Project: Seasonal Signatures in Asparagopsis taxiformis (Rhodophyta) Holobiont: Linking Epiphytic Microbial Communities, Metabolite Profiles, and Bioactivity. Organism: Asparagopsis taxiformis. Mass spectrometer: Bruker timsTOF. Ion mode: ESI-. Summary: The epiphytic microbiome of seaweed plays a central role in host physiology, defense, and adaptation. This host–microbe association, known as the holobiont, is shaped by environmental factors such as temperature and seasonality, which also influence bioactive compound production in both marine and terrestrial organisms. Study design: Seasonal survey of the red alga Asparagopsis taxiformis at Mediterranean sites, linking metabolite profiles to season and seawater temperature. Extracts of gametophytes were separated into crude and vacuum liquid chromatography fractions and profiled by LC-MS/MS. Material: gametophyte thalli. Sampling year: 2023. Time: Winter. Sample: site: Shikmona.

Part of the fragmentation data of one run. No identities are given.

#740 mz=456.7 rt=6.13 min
TOP (above 70% of base peak) | 126.9, 125.1

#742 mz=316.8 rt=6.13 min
TOP (above 70% of base peak) | 316.7

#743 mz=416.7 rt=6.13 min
TOP (above 70% of base peak) | 126.9

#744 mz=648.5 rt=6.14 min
TOP (above 70% of base peak) | 126.9
HIGH (30-70%) | 252.8, 394.7, 250.8, 314.8, 316.8
MID (10-30%) | 396.7, 182.8, 286.7, 216.8, 330.8, 284.7, 486.7, 392.7

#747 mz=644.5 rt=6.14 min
TOP (above 70% of base peak) | 126.9
HIGH (30-70%) | 250.8

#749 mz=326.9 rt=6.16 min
TOP (above 70% of base peak) | 172.8
HIGH (30-70%) | 326.9

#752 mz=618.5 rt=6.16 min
TOP (above 70% of base peak) | 126.9
MID (10-30%) | 330.7, 298.7, 332.7, 284.7

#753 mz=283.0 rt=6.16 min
TOP (above 70% of base peak) | 128.9, 239.1

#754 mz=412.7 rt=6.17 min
TOP (above 70% of base peak) | 126.9

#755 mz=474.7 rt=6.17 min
TOP (above 70% of base peak) | 126.9

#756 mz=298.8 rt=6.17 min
TOP (above 70% of base peak) | 221.1, 299.2, 283.8

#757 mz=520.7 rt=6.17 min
TOP (above 70% of base peak) | 460.7, 252.8, 366.7, 126.9
HIGH (30-70%) | 400.9

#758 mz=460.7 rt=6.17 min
TOP (above 70% of base peak) | 126.9

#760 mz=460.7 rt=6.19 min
TOP (above 70% of base peak) | 126.9, 126.9, 196.9
HIGH (30-70%) | 171.1, 286.8

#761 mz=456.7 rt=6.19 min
TOP (above 70% of base peak) | 396.8

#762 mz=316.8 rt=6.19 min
TOP (above 70% of base peak) | 316.7

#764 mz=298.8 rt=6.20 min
TOP (above 70% of base peak) | 299.2, 221.1

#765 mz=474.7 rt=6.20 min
TOP (above 70% of base peak) | 126.9

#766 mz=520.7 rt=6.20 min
TOP (above 70% of base peak) | 364.7
HIGH (30-70%) | 252.8, 366.7, 300.8, 284.8, 316.8, 250.8

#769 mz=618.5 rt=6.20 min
TOP (above 70% of base peak) | 126.9
MID (10-30%) | 330.7, 126.9, 286.7, 298.7, 300.7, 296.7

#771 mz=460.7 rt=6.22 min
TOP (above 70% of base peak) | 126.9, 113.0
HIGH (30-70%) | 336.0, 398.8

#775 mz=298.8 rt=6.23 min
TOP (above 70% of base peak) | 221.1

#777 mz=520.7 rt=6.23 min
TOP (above 70% of base peak) | 364.7, 126.9, 316.8
HIGH (30-70%) | 366.7, 440.7, 250.8, 252.8, 230.8, 300.8

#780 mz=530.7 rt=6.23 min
TOP (above 70% of base peak) | 126.9
HIGH (30-70%) | 281.8, 250.8, 298.8, 362.7, 252.8, 364.7, 458.7, 298.7
MID (10-30%) | 493.1, 218.9, 181.0, 260.8, 172.8

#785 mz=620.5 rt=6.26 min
TOP (above 70% of base peak) | 252.8, 126.9, 250.8
HIGH (30-70%) | 298.7, 296.7
MID (10-30%) | 254.8, 208.0, 182.8

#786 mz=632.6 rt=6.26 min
TOP (above 70% of base peak) | 552.7
HIGH (30-70%) | 550.7, 126.9, 250.8, 554.7
MID (10-30%) | 116.9, 550.8, 425.3, 473.8, 544.3, 413.4, 551.7, 136.0

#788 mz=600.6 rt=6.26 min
TOP (above 70% of base peak) | 126.9

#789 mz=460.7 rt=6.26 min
TOP (above 70% of base peak) | 126.9

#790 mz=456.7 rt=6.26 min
TOP (above 70% of base peak) | 126.9

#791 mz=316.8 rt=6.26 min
TOP (above 70% of base peak) | 271.9

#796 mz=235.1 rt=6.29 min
TOP (above 70% of base peak) | 235.1, 217.1

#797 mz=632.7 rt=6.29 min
TOP (above 70% of base peak) | 552.7
HIGH (30-70%) | 126.9, 457.7, 554.7
MID (10-30%) | 552.8, 297.9, 378.8, 550.7, 473.8, 344.8, 550.8, 632.6, 268.9

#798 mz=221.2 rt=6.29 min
TOP (above 70% of base peak) | 221.2

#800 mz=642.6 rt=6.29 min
TOP (above 70% of base peak) | 126.9
HIGH (30-70%) | 414.7, 412.7

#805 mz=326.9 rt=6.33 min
TOP (above 70% of base peak) | 172.8
HIGH (30-70%) | 326.9, 120.9, 174.8
MID (10-30%) | 118.9

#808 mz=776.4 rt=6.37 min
TOP (above 70% of base peak) | 776.4, 126.9
HIGH (30-70%) | 477.6, 524.6, 214.9, 316.7, 396.7
MID (10-30%) | 370.7, 216.8, 481.7, 336.8

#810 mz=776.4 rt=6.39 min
TOP (above 70% of base peak) | 776.4
HIGH (30-70%) | 126.9, 400.7, 479.7, 216.9, 774.4, 440.7

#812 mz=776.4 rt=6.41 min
TOP (above 70% of base peak) | 776.4, 214.9
HIGH (30-70%) | 479.7, 400.7, 398.7, 216.9, 411.7, 443.7, 182.8, 126.9, 524.6
MID (10-30%) | 126.9, 774.4

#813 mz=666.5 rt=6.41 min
TOP (above 70% of base peak) | 126.9
HIGH (30-70%) | 126.9, 502.7, 424.7, 584.5, 666.5

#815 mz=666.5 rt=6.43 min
TOP (above 70% of base peak) | 126.9

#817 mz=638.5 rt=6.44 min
TOP (above 70% of base peak) | 126.9

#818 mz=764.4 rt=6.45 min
TOP (above 70% of base peak) | 638.5
HIGH (30-70%) | 640.5, 558.6, 556.6, 478.7, 126.9, 480.7
MID (10-30%) | 396.8, 636.5, 476.7, 639.5, 560.6, 398.7, 642.5, 482.7, 602.6, 637.5
LOW (below 10%) | 522.7, 228.8, 442.7, 218.8, 398.8

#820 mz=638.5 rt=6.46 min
TOP (above 70% of base peak) | 126.9
LOW (below 10%) | 126.7

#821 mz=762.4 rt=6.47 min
TOP (above 70% of base peak) | 638.5
HIGH (30-70%) | 636.5, 478.7
MID (10-30%) | 558.6, 556.6, 640.5, 476.7, 396.8, 480.7, 554.6, 398.7
LOW (below 10%) | 634.5, 126.9, 639.5, 214.8, 442.7, 474.7, 218.8, 637.5, 440.7, 520.7, 544.6

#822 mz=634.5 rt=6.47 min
TOP (above 70% of base peak) | 126.9
HIGH (30-70%) | 254.7
MID (10-30%) | 195.0, 459.7, 507.7, 282.9, 442.8

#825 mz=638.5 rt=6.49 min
TOP (above 70% of base peak) | 126.9
MID (10-30%) | 473.0, 384.8

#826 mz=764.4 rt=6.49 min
TOP (above 70% of base peak) | 640.5, 638.5
HIGH (30-70%) | 558.6, 478.7
MID (10-30%) | 636.5, 476.7, 480.7, 642.5, 556.6, 639.5, 398.8, 560.6, 216.8, 560.6, 641.5, 396.8, 126.9, 442.7
LOW (below 10%) | 637.5, 544.6, 476.7, 270.8

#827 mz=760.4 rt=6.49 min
TOP (above 70% of base peak) | 636.5
HIGH (30-70%) | 556.6, 476.7, 554.6, 638.5, 634.5, 478.7
MID (10-30%) | 558.6, 126.9, 396.8, 394.8, 520.7, 216.8, 474.7, 632.5
LOW (below 10%) | 361.8, 637.5, 320.8, 600.6, 477.7, 358.8, 446.6

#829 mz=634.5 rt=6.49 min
TOP (above 70% of base peak) | 126.9
HIGH (30-70%) | 252.8
MID (10-30%) | 377.8, 240.8

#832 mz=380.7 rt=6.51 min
TOP (above 70% of base peak) | 126.9
MID (10-30%) | 380.7
LOW (below 10%) | 277.2

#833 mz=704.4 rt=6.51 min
TOP (above 70% of base peak) | 126.9
HIGH (30-70%) | 250.8, 252.8
MID (10-30%) | 452.7, 450.7, 248.8, 454.7, 370.7, 120.6, 453.7, 182.8, 184.8, 368.7

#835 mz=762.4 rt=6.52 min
TOP (above 70% of base peak) | 638.5
HIGH (30-70%) | 636.5, 556.6, 558.6, 478.7, 640.5
MID (10-30%) | 476.7, 480.7, 554.6, 639.5, 126.9, 637.5, 396.8, 360.8, 398.7, 474.7, 440.7
LOW (below 10%) | 170.8, 180.8, 522.7, 442.7, 430.8

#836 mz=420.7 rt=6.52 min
TOP (above 70% of base peak) | 126.9
LOW (below 10%) | 288.7, 286.7, 162.8, 160.8

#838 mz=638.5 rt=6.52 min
TOP (above 70% of base peak) | 126.9
MID (10-30%) | 338.9

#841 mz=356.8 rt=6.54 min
TOP (above 70% of base peak) | 250.8
HIGH (30-70%) | 188.9

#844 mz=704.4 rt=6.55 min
TOP (above 70% of base peak) | 126.9
MID (10-30%) | 452.7, 252.8, 454.7, 384.7

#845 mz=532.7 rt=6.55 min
TOP (above 70% of base peak) | 126.9
HIGH (30-70%) | 218.9, 160.8, 282.8

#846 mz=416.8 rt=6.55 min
TOP (above 70% of base peak) | 126.9
LOW (below 10%) | 416.8, 284.7, 286.7, 158.8

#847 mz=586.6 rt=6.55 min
TOP (above 70% of base peak) | 126.9
HIGH (30-70%) | 506.7
MID (10-30%) | 426.7, 425.8, 504.7, 424.7, 250.8, 346.8, 508.7, 423.8, 270.9, 304.8

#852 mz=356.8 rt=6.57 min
TOP (above 70% of base peak) | 294.9, 188.9
